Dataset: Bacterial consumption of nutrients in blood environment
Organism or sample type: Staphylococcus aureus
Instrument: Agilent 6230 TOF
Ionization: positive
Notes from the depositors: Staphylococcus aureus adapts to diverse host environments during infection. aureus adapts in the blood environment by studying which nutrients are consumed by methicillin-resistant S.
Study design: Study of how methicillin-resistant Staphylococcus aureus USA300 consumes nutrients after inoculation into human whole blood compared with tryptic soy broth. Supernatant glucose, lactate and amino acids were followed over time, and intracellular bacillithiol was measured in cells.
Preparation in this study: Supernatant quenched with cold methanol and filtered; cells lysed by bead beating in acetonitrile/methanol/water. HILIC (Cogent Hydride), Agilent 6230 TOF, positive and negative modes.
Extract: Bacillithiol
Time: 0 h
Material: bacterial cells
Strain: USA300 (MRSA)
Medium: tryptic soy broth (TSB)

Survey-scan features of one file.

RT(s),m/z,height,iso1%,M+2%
680,264.106,5.6e4,-,-
681,121.117,5.5e4,-,-
681,150.130,4.0e4,-,-
686,230.188,6.2e4,-,-
688,149.130,2.8e5,-,-
692,247.169,5.4e4,15,-
693,131.116,1.1e5,-,-
694,424.196,5.4e4,22,-
698,230.187,6.8e4,-,-
706,134.118,6.6e4,-,-
707,156.076,9.5e4,-,-
713,229.158,1.6e5,-,-
719,175.121,1.1e6,8,-
719,197.114,9.2e4,14,-
719,292.202,7.3e4,-,-
720,296.122,1.1e5,-,-
722,194.121,6.0e4,-,-
723,174.126,1.9e5,-,-
724,147.114,9.1e5,9,-
724,130.088,6.2e4,-,-
725,169.088,3.8e4,-,-
727,129.102,5.7e4,-,-
727,61.029,5.0e4,-,-
728,121.117,7.7e4,-,-
730,188.142,1.1e6,10,1
730,83.060,6.7e4,-,-
730,178.127,5.5e4,-,-
730,143.119,5.1e4,-,-
730,210.123,4.4e4,-,-
731,181.064,5.0e4,17,-
731,181.101,4.5e4,-,-
731,179.091,4.5e4,-,-
734,94.571,6.8e4,-,-
734,356.331,4.2e4,25,-
735,110.020,1.7e5,-,-
735,89.507,7.9e4,-,-
735,114.017,4.9e4,-,-
735,118.530,4.5e4,-,-
735,182.989,4.4e4,-,-
735,82.998,3.8e4,-,-
